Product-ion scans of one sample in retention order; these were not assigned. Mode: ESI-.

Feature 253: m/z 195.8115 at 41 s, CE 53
strong (>30%): 53.1104 59.8249 61.9793 81.7403 85.8237 93.8582 123.3862

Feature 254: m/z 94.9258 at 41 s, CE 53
strong (>30%): 57.8297 61.5171

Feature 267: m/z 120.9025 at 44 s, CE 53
strong (>30%): 56.6465 56.6495 56.8401 57.6301 64.1855 64.8545 66.5994 88.1993

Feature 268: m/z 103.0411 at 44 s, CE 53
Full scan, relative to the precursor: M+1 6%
strong (>30%): 57.9552

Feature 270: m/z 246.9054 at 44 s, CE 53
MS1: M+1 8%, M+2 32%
strong (>30%): 246.9054
weak (<5%): 51.3113 51.7126 53.8695 70.5921 146.2880 153.4473 191.6317

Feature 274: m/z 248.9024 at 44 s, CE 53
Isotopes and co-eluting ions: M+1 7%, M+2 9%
strong (>30%): 248.9024
medium (5-30%): 54.9288 84.0591 91.9740

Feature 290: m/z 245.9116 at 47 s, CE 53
strong (>30%): 50.9889 52.4312 65.5778 69.4667 87.4576 91.9771 96.6982 105.2732 245.9101

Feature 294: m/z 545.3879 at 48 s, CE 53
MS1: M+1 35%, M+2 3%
strong (>30%): 96.9611
medium (5-30%): 79.9577 95.9534 545.3887
weak (<5%): 91.9750

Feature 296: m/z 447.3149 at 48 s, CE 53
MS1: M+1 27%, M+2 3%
strong (>30%): 79.9578 96.9611
medium (5-30%): 95.9532 447.3146

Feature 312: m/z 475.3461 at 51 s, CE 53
strong (>30%): 96.9611
medium (5-30%): 79.9576 91.9756 95.9530 143.0657 290.2342 426.9620
weak (<5%): 62.9456 71.9921

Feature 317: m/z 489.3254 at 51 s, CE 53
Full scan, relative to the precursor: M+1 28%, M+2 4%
strong (>30%): 96.9611
medium (5-30%): 79.9578 95.9532 489.3258
weak (<5%): 409.3703

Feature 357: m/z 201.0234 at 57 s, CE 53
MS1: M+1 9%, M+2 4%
strong (>30%): 79.9577 121.0674 201.0237
medium (5-30%): 106.0438
weak (<5%): 80.9656

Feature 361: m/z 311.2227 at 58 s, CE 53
strong (>30%): 79.9577 119.0516 183.0129
medium (5-30%): 197.0286 249.2229 311.2227
weak (<5%): 133.0672 170.0051 293.2117

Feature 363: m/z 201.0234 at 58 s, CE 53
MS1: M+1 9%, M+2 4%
strong (>30%): 79.9577 122.0707
medium (5-30%): 106.0436 107.0470 121.0672
weak (<5%): 80.9571

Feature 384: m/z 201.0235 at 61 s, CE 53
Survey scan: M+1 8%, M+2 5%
strong (>30%): 121.0673 123.0468
medium (5-30%): 59.0793 62.9450 70.0364 71.9684 79.9580 81.9537 106.0436 108.0232 122.0386 141.9785

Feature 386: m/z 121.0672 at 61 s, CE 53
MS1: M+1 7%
strong (>30%): 121.0671
medium (5-30%): 98.1283 106.0436 108.0231

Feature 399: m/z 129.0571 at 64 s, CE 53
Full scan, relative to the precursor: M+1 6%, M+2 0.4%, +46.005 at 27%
strong (>30%): 65.6914 68.7760 84.9440 85.0303 101.2747 129.0573
medium (5-30%): 50.3238 74.2191 85.3382

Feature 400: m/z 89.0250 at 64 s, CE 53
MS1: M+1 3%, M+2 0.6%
strong (>30%): 89.0251
weak (<5%): 71.0140 87.0094

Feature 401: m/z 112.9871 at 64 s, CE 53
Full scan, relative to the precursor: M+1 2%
strong (>30%): 68.9958
weak (<5%): 112.9870

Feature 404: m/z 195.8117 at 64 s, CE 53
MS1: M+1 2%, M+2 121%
strong (>30%): 160.8433
medium (5-30%): 91.9730 195.8119
weak (<5%): 91.9779 158.8479

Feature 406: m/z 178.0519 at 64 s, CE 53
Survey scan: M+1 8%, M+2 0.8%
strong (>30%): 91.9762 134.0626 171.9039 178.0522

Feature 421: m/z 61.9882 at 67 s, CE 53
strong (>30%): 61.9883

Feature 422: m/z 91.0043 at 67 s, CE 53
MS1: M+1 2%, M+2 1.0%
strong (>30%): 55.0719 61.8204 67.4131 80.7177

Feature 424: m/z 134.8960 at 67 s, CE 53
strong (>30%): 99.9268 134.8960
medium (5-30%): 64.0759

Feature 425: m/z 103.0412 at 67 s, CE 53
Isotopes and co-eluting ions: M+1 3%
strong (>30%): 59.0137 73.0296 91.9742 103.0413

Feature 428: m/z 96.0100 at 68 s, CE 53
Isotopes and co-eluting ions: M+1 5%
strong (>30%): 50.0034 68.0142
medium (5-30%): 52.9220 64.0551 96.0100

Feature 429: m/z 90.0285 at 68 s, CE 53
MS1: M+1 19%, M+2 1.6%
strong (>30%): 90.0287
medium (5-30%): 51.9953 56.8712 67.3843 82.2865

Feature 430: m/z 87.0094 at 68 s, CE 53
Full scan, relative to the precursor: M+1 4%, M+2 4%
strong (>30%): 51.5722 56.5444 57.7227 58.1387 58.3876 65.5944 67.5633 69.0551

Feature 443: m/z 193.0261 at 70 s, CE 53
strong (>30%): 53.7751 57.1619 59.2058 59.6497 93.2036

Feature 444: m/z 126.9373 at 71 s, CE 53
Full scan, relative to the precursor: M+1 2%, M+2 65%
strong (>30%): 50.0644 66.5587 102.7339

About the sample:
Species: Rattus norvegicus
Instrument: Thermo Q Exactive Orbitrap
Health: control (group housed)
Treatment: vehicle (saline)
Time: 3 weeks treatment
Material: serum
This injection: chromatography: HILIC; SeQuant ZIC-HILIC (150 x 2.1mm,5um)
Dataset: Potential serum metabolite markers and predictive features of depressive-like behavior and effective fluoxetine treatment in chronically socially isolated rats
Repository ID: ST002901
